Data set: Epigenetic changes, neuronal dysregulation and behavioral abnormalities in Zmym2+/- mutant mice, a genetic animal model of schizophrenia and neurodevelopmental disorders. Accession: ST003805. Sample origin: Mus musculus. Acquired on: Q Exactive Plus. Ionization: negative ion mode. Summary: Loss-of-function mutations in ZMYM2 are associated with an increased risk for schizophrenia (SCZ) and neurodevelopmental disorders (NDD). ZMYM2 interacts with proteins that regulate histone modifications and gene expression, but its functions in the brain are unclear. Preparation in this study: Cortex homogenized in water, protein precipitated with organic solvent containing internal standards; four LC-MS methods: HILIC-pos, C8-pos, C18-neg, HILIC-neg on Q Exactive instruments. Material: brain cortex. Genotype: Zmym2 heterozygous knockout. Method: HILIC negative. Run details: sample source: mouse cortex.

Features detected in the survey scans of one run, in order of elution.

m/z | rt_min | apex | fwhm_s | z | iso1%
100.040 | 5.07 | 4.2e5 | 6 | - | -
101.024 | 5.07 | 4.0e5 | 7 | - | -
103.053 | 5.07 | 2.9e5 | 4 | - | -
244.014 | 5.07 | 2.0e5 | 4 | - | -
331.046 | 5.07 | 1.5e5 | 4 | - | -
82.030 | 5.07 | 1.3e5 | 5 | - | -
129.020 | 5.07 | 7.4e5 | 6 | 1 | 11
99.009 | 5.07 | 4.8e5 | 2 | - | -
97.988 | 5.07 | 2.9e5 | 13 | - | -
360.049 | 5.07 | 1.6e5 | 4 | - | -
177.040 | 5.07 | 1.1e5 | 2 | - | -
73.123 | 5.07 | 1.1e5 | 3 | - | -
147.043 | 5.07 | 6.7e5 | 5 | - | -
104.060 | 5.07 | 2.5e5 | 5 | - | -
536.046 | 5.07 | 2.1e5 | 3 | - | -
74.025 | 5.07 | 1.4e5 | 6 | - | -
95.997 | 5.07 | 1.3e5 | 12 | - | -
691.069 | 5.07 | 1.1e5 | 5 | - | -
514.065 | 5.08 | 2.7e5 | 6 | - | -
228.049 | 5.08 | 1.8e5 | 6 | - | -
76.970 | 5.09 | 6.4e5 | 3 | - | -
302.069 | 5.09 | 4.6e5 | 6 | 1 | 26
73.030 | 5.09 | 2.8e5 | 6 | - | -
85.030 | 5.09 | 4.9e5 | 6 | - | -
89.037 | 5.09 | 1.9e5 | 4 | - | -
84.046 | 5.09 | 1.6e5 | 5 | - | -
324.051 | 5.09 | 1.3e5 | 6 | - | -
180.981 | 5.10 | 1.2e5 | 4 | - | -
345.030 | 5.10 | 8.4e5 | 6 | - | -
73.122 | 5.10 | 1.5e5 | 3 | - | -
99.009 | 5.10 | 4.1e5 | 2 | - | -
122.976 | 5.10 | 3.3e5 | 11 | - | -
146.028 | 5.10 | 1.5e5 | 6 | - | -
70.030 | 5.10 | 1.4e5 | 4 | - | -
323.048 | 5.11 | 1.2e6 | 5 | - | -
133.027 | 5.11 | 5.1e5 | 4 | - | -
288.053 | 5.11 | 3.4e5 | 4 | 1 | 28
500.049 | 5.11 | 3.2e5 | 4 | - | -
522.031 | 5.11 | 2.0e5 | 5 | - | -
72.009 | 5.12 | 3.3e5 | 5 | - | -
508.015 | 5.12 | 1.5e5 | 4 | - | -
102.060 | 5.13 | 1.6e5 | 4 | - | -
229.999 | 5.13 | 1.3e5 | 5 | - | -
154.012 | 5.13 | 9.3e5 | 6 | - | -
309.032 | 5.13 | 5.8e5 | 4 | - | -
331.014 | 5.13 | 5.6e5 | 5 | 1 | 11
486.034 | 5.13 | 2.0e5 | 2 | - | -
132.040 | 5.13 | 1.8e5 | 3 | - | -
94.981 | 5.14 | 8.5e5 | 3 | - | -
487.101 | 5.14 | 2.0e5 | 4 | - | -
236.016 | 5.16 | 4.6e5 | 5 | - | -
428.027 | 5.16 | 2.7e5 | 5 | - | -
90.986 | 5.17 | 1.3e5 | 80 | - | -
217.008 | 5.17 | 4.4e5 | 3 | 1 | 6
231.024 | 5.17 | 1.6e5 | 2 | - | -
96.976 | 5.18 | 2.3e5 | 3 | - | -
98.972 | 5.18 | 2.1e5 | 2 | - | -
75.009 | 5.19 | 1.2e5 | 6 | - | -
89.024 | 5.19 | 1.3e6 | 5 | - | -
124.999 | 5.20 | 5.2e5 | 6 | - | -
123.992 | 5.20 | 4.8e5 | 4 | - | -
173.958 | 5.20 | 4.4e5 | 4 | - | -
129.019 | 5.20 | 2.8e5 | 1 | - | -
99.009 | 5.20 | 5.6e5 | 12 | - | -
73.030 | 5.20 | 2.6e5 | 2 | - | -
105.019 | 5.20 | 2.5e5 | 21 | - | -
151.026 | 5.20 | 1.4e5 | 16 | - | -
78.966 | 5.20 | 1.3e5 | 3 | - | -
160.062 | 5.21 | 1.0e6 | 2 | 1 | 7
99.006 | 5.21 | 1.7e5 | 11 | - | -
182.044 | 5.21 | 2.4e5 | 4 | - | -
142.051 | 5.21 | 1.8e5 | 3 | - | -
116.072 | 5.22 | 2.6e5 | 8 | - | -
96.976 | 5.22 | 4.3e5 | 2 | - | -
123.992 | 5.23 | 5.0e5 | 3 | - | -
76.970 | 5.24 | 1.3e6 | 7 | - | -
142.999 | 5.24 | 1.2e6 | 1 | - | -
227.102 | 5.24 | 3.7e5 | 11 | - | -
94.981 | 5.24 | 1.0e6 | 1 | - | -
173.958 | 5.24 | 4.5e5 | 5 | - | -
154.999 | 5.24 | 1.4e5 | 20 | - | -
96.976 | 5.25 | 6.7e5 | 1 | - | -
122.976 | 5.25 | 2.9e5 | 3 | - | -
108.996 | 5.25 | 3.3e5 | 29 | - | -
97.988 | 5.25 | 2.1e5 | 4 | - | -
94.981 | 5.26 | 9.3e5 | 5 | - | -
230.076 | 5.26 | 1.4e5 | 10 | - | -
89.024 | 5.26 | 1.3e6 | 7 | - | -
129.019 | 5.26 | 2.1e5 | 2 | - | -
130.087 | 5.26 | 2.2e5 | 3 | - | -
76.970 | 5.27 | 1.2e6 | 2 | - | -
124.988 | 5.28 | 1.6e5 | 4 | - | -
146.966 | 5.29 | 9.2e5 | 9 | - | -
124.999 | 5.29 | 4.4e5 | 2 | - | -
71.014 | 5.29 | 3.5e5 | 17 | - | -
96.976 | 5.29 | 9.4e5 | 3 | - | -
97.988 | 5.29 | 2.1e5 | 1 | - | -
78.966 | 5.29 | 9.1e5 | 4 | - | -
76.970 | 5.30 | 1.3e6 | 3 | - | -
122.976 | 5.30 | 2.8e5 | 3 | - | -
246.982 | 5.31 | 1.7e5 | 35 | - | -
97.988 | 5.31 | 1.9e5 | 1 | - | -
96.976 | 5.33 | 1.2e6 | 2 | - | -
123.992 | 5.33 | 4.8e5 | 4 | - | -
221.060 | 5.33 | 1.6e5 | 4 | - | -
124.999 | 5.33 | 4.8e5 | 2 | - | -
100.969 | 5.33 | 1.6e5 | 4 | - | -
99.972 | 5.33 | 2.8e5 | 5 | - | -
94.981 | 5.34 | 9.5e5 | 3 | - | -
130.087 | 5.34 | 1.7e5 | 2 | - | -
75.009 | 5.34 | 1.1e5 | 2 | - | -
123.992 | 5.34 | 4.5e5 | 3 | - | -
129.019 | 5.34 | 1.8e5 | 2 | - | -
122.976 | 5.35 | 3.1e5 | 2 | - | -
128.035 | 5.35 | 2.0e5 | 5 | - | -
97.988 | 5.35 | 1.9e5 | 2 | - | -
96.976 | 5.35 | 1.3e6 | 2 | - | -
78.966 | 5.35 | 1.2e6 | 3 | - | -
124.999 | 5.35 | 4.7e5 | 3 | - | -
130.087 | 5.36 | 2.0e5 | 2 | - | -
78.966 | 5.36 | 1.2e6 | 3 | - | -
99.972 | 5.36 | 3.1e5 | 8 | - | -
122.976 | 5.37 | 3.2e5 | 3 | - | -
176.043 | 5.37 | 2.3e5 | 76 | 1 | 16
146.966 | 5.37 | 9.6e5 | 4 | - | -
257.987 | 5.37 | 3.6e5 | 39 | - | -
129.019 | 5.37 | 2.2e5 | 2 | 1 | 7
97.988 | 5.37 | 2.0e5 | 2 | - | -
178.945 | 5.37 | 1.1e5 | 10 | - | -
100.969 | 5.38 | 1.8e5 | 10 | - | -
124.988 | 5.38 | 1.3e5 | 2 | - | -
176.949 | 5.38 | 1.6e5 | 13 | - | -
275.125 | 5.39 | 2.8e5 | 5 | 1 | 11
130.087 | 5.39 | 2.0e5 | 2 | - | -
123.992 | 5.39 | 4.8e5 | 3 | - | -
78.966 | 5.40 | 1.1e6 | 2 | - | -
76.970 | 5.41 | 1.3e6 | 2 | - | -
124.988 | 5.41 | 1.5e5 | 2 | - | -
173.958 | 5.41 | 5.0e5 | 8 | - | -
124.999 | 5.41 | 4.1e5 | 3 | - | -
253.050 | 5.41 | 1.2e5 | 5 | - | -
254.961 | 5.43 | 1.5e5 | 77 | - | -
76.970 | 5.44 | 1.3e6 | 1 | - | -
122.976 | 5.44 | 3.2e5 | 2 | - | -
123.992 | 5.45 | 4.4e5 | 1 | 1 | 7
76.970 | 5.45 | 1.3e6 | 2 | - | -
124.999 | 5.45 | 4.1e5 | 7 | - | -
75.009 | 5.45 | 1.1e5 | 2 | - | -
97.988 | 5.46 | 1.9e5 | 3 | - | -
128.035 | 5.46 | 1.2e5 | 7 | - | -
130.087 | 5.47 | 2.0e5 | 8 | - | -
129.019 | 5.47 | 1.8e5 | 4 | - | -
146.966 | 5.48 | 1.1e6 | 6 | - | -
142.999 | 5.48 | 9.6e5 | 5 | - | -
123.992 | 5.48 | 4.3e5 | 6 | - | -
122.976 | 5.48 | 3.6e5 | 3 | - | -
76.970 | 5.49 | 1.2e6 | 1 | - | -
89.024 | 5.50 | 1.1e6 | 2 | - | -
122.976 | 5.50 | 3.3e5 | 1 | - | -
99.972 | 5.50 | 1.7e5 | 2 | - | -
124.988 | 5.51 | 1.3e5 | 2 | - | -
378.099 | 5.51 | 1.2e5 | 5 | 1 | 23
193.054 | 5.52 | 1.3e5 | 80 | - | -
96.976 | 5.52 | 9.3e5 | 3 | - | -
146.966 | 5.53 | 1.0e6 | 6 | - | -
129.019 | 5.53 | 1.7e5 | 4 | - | -
124.988 | 5.53 | 1.1e5 | 4 | - | -
96.976 | 5.56 | 8.5e5 | 9 | - | -
97.988 | 5.56 | 2.0e5 | 3 | - | -
124.999 | 5.58 | 4.0e5 | 2 | - | -
123.992 | 5.59 | 4.2e5 | 1 | - | -
122.976 | 5.59 | 3.7e5 | 1 | - | -
130.087 | 5.59 | 1.7e5 | 1 | - | -
173.958 | 5.60 | 6.2e5 | 12 | - | -
73.030 | 5.60 | 2.8e5 | 43 | - | -
124.999 | 5.61 | 4.0e5 | 4 | - | -
129.019 | 5.61 | 1.5e5 | 3 | - | -
130.087 | 5.62 | 1.9e5 | 2 | - | -
97.988 | 5.62 | 1.8e5 | 3 | - | -
146.966 | 5.63 | 9.0e5 | 4 | - | -
129.019 | 5.63 | 1.4e5 | 4 | - | -
76.970 | 5.65 | 1.3e6 | 2 | - | -
124.007 | 5.65 | 1.1e5 | 28 | - | -
94.981 | 5.66 | 1.1e6 | 17 | - | -
108.996 | 5.66 | 3.2e5 | 11 | - | -
78.966 | 5.67 | 3.6e5 | 10 | - | -
97.988 | 5.67 | 1.7e5 | 2 | - | -
124.999 | 5.67 | 3.6e5 | 3 | - | -
130.087 | 5.67 | 2.0e5 | 3 | - | -
146.966 | 5.68 | 8.4e5 | 18 | - | -
122.976 | 5.70 | 3.9e5 | 2 | - | -
289.116 | 5.70 | 2.7e5 | 4 | 1 | 11
258.039 | 5.70 | 1.7e5 | 5 | - | -
171.007 | 5.70 | 1.3e5 | 5 | - | -
130.087 | 5.70 | 1.9e5 | 3 | - | -
271.105 | 5.70 | 1.3e5 | 4 | 1 | 14
89.024 | 5.71 | 1.2e6 | 8 | - | -
98.972 | 5.73 | 7.9e5 | 2 | - | -
123.992 | 5.73 | 4.0e5 | 3 | - | -
97.988 | 5.73 | 1.7e5 | 3 | - | -
96.976 | 5.74 | 5.2e5 | 3 | - | -
124.999 | 5.74 | 3.5e5 | 7 | - | -
279.567 | 5.74 | 1.8e5 | 4 | - | -
89.024 | 5.76 | 1.1e6 | 1 | - | -
98.972 | 5.76 | 6.2e5 | 1 | - | -
122.976 | 5.76 | 3.6e5 | 4 | - | -
177.040 | 5.76 | 1.6e5 | 80 | - | -
96.976 | 5.77 | 4.6e5 | 2 | - | -
123.992 | 5.78 | 3.7e5 | 1 | - | -
122.976 | 5.78 | 3.5e5 | 1 | - | -
129.019 | 5.78 | 1.4e5 | 6 | 1 | 7
97.988 | 5.79 | 1.6e5 | 4 | - | -
94.981 | 5.81 | 1.1e6 | 3 | - | -
89.024 | 5.81 | 1.1e6 | 9 | - | -
123.992 | 5.81 | 3.6e5 | 2 | - | -
306.077 | 5.82 | 5.6e5 | 7 | 1 | 11
419.065 | 5.82 | 1.6e5 | 21 | - | -
71.014 | 5.82 | 2.6e5 | 19 | - | -
122.976 | 5.83 | 3.8e5 | 3 | - | -
123.992 | 5.83 | 3.5e5 | 1 | - | -
467.036 | 5.83 | 2.0e5 | 5 | - | -
124.999 | 5.84 | 3.3e5 | 4 | - | -
130.087 | 5.84 | 1.8e5 | 5 | - | -
123.992 | 5.85 | 3.7e5 | 2 | - | -
78.966 | 5.86 | 2.1e5 | 8 | - | -
96.976 | 5.88 | 4.3e5 | 7 | - | -
167.997 | 5.88 | 1.3e5 | 5 | - | -
130.087 | 5.89 | 1.9e5 | 3 | - | -
94.981 | 5.90 | 1.2e6 | 8 | - | -
108.996 | 5.90 | 3.0e5 | 14 | - | -
239.017 | 5.90 | 1.8e5 | 5 | 1 | 10
120.013 | 5.90 | 2.5e5 | 5 | - | -
129.019 | 5.90 | 1.2e5 | 1 | - | -
71.014 | 5.91 | 2.9e5 | 6 | - | -
123.992 | 5.92 | 3.7e5 | 3 | - | -
122.976 | 5.92 | 3.9e5 | 3 | - | -
168.963 | 5.92 | 2.1e5 | 79 | - | -
89.024 | 5.94 | 1.1e6 | 1 | - | -
123.992 | 5.94 | 3.6e5 | 2 | - | -
78.966 | 5.95 | 1.9e5 | 28 | - | -
129.019 | 5.96 | 1.5e5 | 4 | - | -
94.981 | 5.97 | 1.1e6 | 1 | - | -
89.024 | 5.97 | 1.0e6 | 2 | - | -
73.030 | 5.97 | 2.7e5 | 13 | - | -
123.992 | 5.97 | 3.5e5 | 2 | - | -
97.988 | 5.97 | 1.5e5 | 3 | - | -
142.999 | 5.98 | 6.6e5 | 21 | - | -
122.985 | 5.98 | 1.5e5 | 2 | - | -
449.292 | 5.98 | 1.2e5 | 85 | - | -
253.021 | 5.98 | 1.2e5 | 77 | - | -
71.014 | 5.98 | 3.2e5 | 3 | - | -
94.981 | 5.99 | 1.2e6 | 2 | - | -
123.992 | 6.00 | 3.2e5 | 3 | - | -
173.958 | 6.00 | 7.3e5 | 28 | - | -
89.024 | 6.01 | 1.1e6 | 4 | - | -
129.019 | 6.03 | 1.7e5 | 3 | - | -
76.970 | 6.03 | 1.3e6 | 2 | - | -
94.981 | 6.03 | 1.1e6 | 2 | - | -
78.959 | 6.03 | 1.1e6 | 4 | 1 | 1
242.080 | 6.03 | 9.8e5 | 11 | - | -
96.976 | 6.03 | 3.1e5 | 1 | - | -
122.985 | 6.03 | 2.3e5 | 3 | - | -
122.976 | 6.04 | 4.3e5 | 6 | - | -
97.988 | 6.04 | 1.6e5 | 3 | - | -
71.014 | 6.05 | 3.8e5 | 3 | - | -
434.300 | 6.05 | 1.2e5 | 80 | - | -
129.019 | 6.05 | 1.6e5 | 2 | - | -
78.959 | 6.06 | 1.0e6 | 1 | - | -
169.047 | 6.06 | 2.6e5 | 12 | 1 | 19
105.019 | 6.06 | 2.5e5 | 53 | - | -
123.992 | 6.06 | 3.7e5 | 6 | - | -
122.985 | 6.06 | 2.1e5 | 1 | - | -
99.009 | 6.07 | 4.4e5 | 47 | - | -
130.087 | 6.07 | 1.8e5 | 3 | - | -
94.981 | 6.08 | 1.2e6 | 6 | - | -
96.976 | 6.08 | 3.0e5 | 3 | - | -
122.976 | 6.09 | 4.1e5 | 3 | - | -
122.985 | 6.10 | 1.6e5 | 2 | - | -
89.024 | 6.11 | 1.1e6 | 3 | - | -
96.976 | 6.11 | 2.8e5 | 7 | - | -
130.087 | 6.11 | 1.9e5 | 2 | - | -
129.019 | 6.11 | 1.5e5 | 3 | - | -
122.976 | 6.13 | 4.1e5 | 2 | - | -
124.999 | 6.13 | 2.9e5 | 6 | - | -
122.985 | 6.14 | 1.5e5 | 5 | - | -
122.976 | 6.14 | 4.3e5 | 2 | - | -
123.992 | 6.14 | 3.0e5 | 2 | - | -
98.972 | 6.14 | 1.9e5 | 2 | - | -
173.958 | 6.15 | 7.6e5 | 4 | - | -
130.087 | 6.15 | 1.8e5 | 2 | - | -
129.019 | 6.16 | 1.4e5 | 4 | - | -
94.981 | 6.17 | 1.1e6 | 2 | - | -
89.024 | 6.18 | 1.2e6 | 6 | - | -
130.087 | 6.18 | 1.9e5 | 2 | - | -
98.972 | 6.18 | 1.8e5 | 4 | - | -
186.974 | 6.18 | 4.1e5 | 80 | - | -
160.912 | 6.19 | 2.1e5 | 25 | - | -
511.329 | 6.19 | 1.5e5 | 86 | - | -
158.912 | 6.20 | 2.1e5 | 29 | - | -
122.976 | 6.20 | 4.0e5 | 3 | - | -
129.019 | 6.20 | 1.3e5 | 15 | - | -
156.944 | 6.22 | 4.2e5 | 77 | - | -
123.992 | 6.22 | 3.2e5 | 4 | - | -
124.999 | 6.22 | 3.0e5 | 1 | - | -
97.988 | 6.22 | 1.6e5 | 13 | - | -
96.976 | 6.23 | 2.9e5 | 7 | - | -
130.087 | 6.23 | 2.0e5 | 3 | - | -
78.959 | 6.24 | 3.1e5 | 3 | - | -
124.999 | 6.24 | 2.9e5 | 2 | - | -
122.976 | 6.25 | 3.9e5 | 3 | - | -
130.087 | 6.25 | 2.0e5 | 4 | - | -
233.925 | 6.25 | 1.8e5 | 61 | - | -
433.297 | 6.25 | 5.2e5 | 84 | - | -
123.992 | 6.25 | 3.0e5 | 2 | - | -
98.972 | 6.25 | 1.8e5 | 3 | - | -
173.958 | 6.27 | 8.1e5 | 20 | - | -
124.999 | 6.27 | 2.6e5 | 4 | - | -
232.925 | 6.28 | 1.1e6 | 66 | - | -
142.999 | 6.28 | 5.5e5 | 13 | - | -
407.282 | 6.28 | 4.5e5 | 85 | - | -
292.892 | 6.28 | 2.8e5 | 57 | - | -
98.972 | 6.29 | 1.5e5 | 2 | - | -
98.972 | 6.31 | 1.7e5 | 12 | - | -
76.970 | 6.32 | 1.3e6 | 2 | - | -
94.981 | 6.32 | 1.2e6 | 3 | - | -
155.947 | 6.32 | 6.7e5 | 76 | - | -
390.255 | 6.32 | 1.5e5 | 86 | - | -
229.083 | 6.32 | 1.3e5 | 7 | 1 | 12
123.992 | 6.33 | 3.0e5 | 2 | - | -
96.976 | 6.33 | 2.7e5 | 1 | - | -
130.087 | 6.34 | 1.8e5 | 4 | - | -
122.976 | 6.35 | 4.5e5 | 5 | - | -
234.922 | 6.35 | 1.2e5 | 71 | - | -
130.051 | 6.36 | 1.1e5 | 1 | - | -
123.992 | 6.36 | 2.9e5 | 4 | - | -
78.959 | 6.37 | 2.7e5 | 6 | - | -
241.060 | 6.37 | 2.4e5 | 7 | 1 | 9
174.955 | 6.37 | 5.3e5 | 76 | - | -
243.160 | 6.37 | 1.3e5 | 9 | 1 | 18
174.962 | 6.37 | 1.2e5 | 68 | - | -
96.976 | 6.38 | 2.6e5 | 4 | - | -
97.988 | 6.39 | 1.3e5 | 32 | - | -
94.981 | 6.39 | 1.4e6 | 3 | - | -
122.976 | 6.40 | 4.3e5 | 5 | - | -
124.999 | 6.40 | 2.5e5 | 2 | - | -
128.035 | 6.40 | 2.0e5 | 2 | - | -
78.959 | 6.41 | 1.2e6 | 2 | - | -
115.004 | 6.41 | 9.1e5 | 4 | - | -
114.020 | 6.42 | 1.1e6 | 2 | - | -
156.030 | 6.42 | 5.6e5 | 2 | - | -
203.068 | 6.43 | 2.0e5 | 5 | 1 | 11
143.072 | 6.43 | 1.3e5 | 7 | - | -
112.040 | 6.43 | 3.8e5 | 1 | - | -
123.992 | 6.43 | 2.8e5 | 1 | - | -
205.072 | 6.43 | 2.3e5 | 7 | - | -
202.072 | 6.44 | 2.9e5 | 4 | - | -
96.993 | 6.44 | 1.4e5 | 2 | - | -
94.981 | 6.44 | 1.3e6 | 7 | - | -
130.087 | 6.44 | 2.0e5 | 6 | 1 | 7
132.030 | 6.46 | 4.0e5 | 2 | - | -
123.992 | 6.46 | 2.9e5 | 3 | - | -
170.046 | 6.47 | 5.2e5 | 4 | - | -
146.046 | 6.47 | 1.2e5 | 6 | - | -
128.035 | 6.47 | 1.0e6 | 3 | 1 | 5
144.067 | 6.47 | 6.1e5 | 4 | 1 | 10
102.056 | 6.47 | 2.8e5 | 8 | - | -
222.015 | 6.47 | 2.7e5 | 7 | - | -
231.062 | 6.47 | 2.5e5 | 4 | 1 | 12
318.987 | 6.47 | 2.2e5 | 4 | - | -
295.967 | 6.47 | 1.7e5 | 5 | - | -
233.078 | 6.47 | 1.1e5 | 5 | - | -
71.014 | 6.47 | 1.3e6 | 1 | - | -
96.993 | 6.47 | 4.6e5 | 2 | - | -
303.013 | 6.47 | 1.8e5 | 4 | - | -
217.989 | 6.48 | 1.1e6 | 6 | - | -
261.073 | 6.48 | 1.5e5 | 4 | - | -
237.989 | 6.48 | 1.3e5 | 5 | - | -
163.986 | 6.48 | 1.8e5 | 8 | - | -
112.052 | 6.49 | 2.7e5 | 36 | - | -
130.046 | 6.49 | 2.1e5 | 2 | - | -
105.019 | 6.50 | 1.2e5 | 2 | - | -
201.114 | 6.51 | 1.8e5 | 6 | - | -
189.052 | 6.51 | 1.2e5 | 6 | - | -
174.033 | 6.51 | 1.3e6 | 4 | - | -
187.098 | 6.51 | 4.2e5 | 7 | - | -
218.067 | 6.51 | 1.8e5 | 6 | - | -
337.042 | 6.51 | 1.5e5 | 4 | - | -
99.045 | 6.52 | 4.6e5 | 3 | - | -
96.993 | 6.52 | 1.3e6 | 3 | - | -
130.046 | 6.52 | 4.8e5 | 2 | - | -
114.024 | 6.52 | 1.1e5 | 2 | - | -
141.017 | 6.53 | 5.7e5 | 2 | - | -
174.063 | 6.53 | 2.6e5 | 6 | - | -
174.114 | 6.54 | 2.3e5 | 3 | - | -
173.082 | 6.54 | 1.8e5 | 5 | - | -
88.045 | 6.54 | 1.2e5 | 2 | - | -
158.034 | 6.54 | 1.8e5 | 5 | - | -
174.053 | 6.55 | 5.0e5 | 8 | - | -
272.009 | 6.55 | 2.0e5 | 7 | - | -
130.059 | 6.55 | 1.4e5 | 8 | - | -
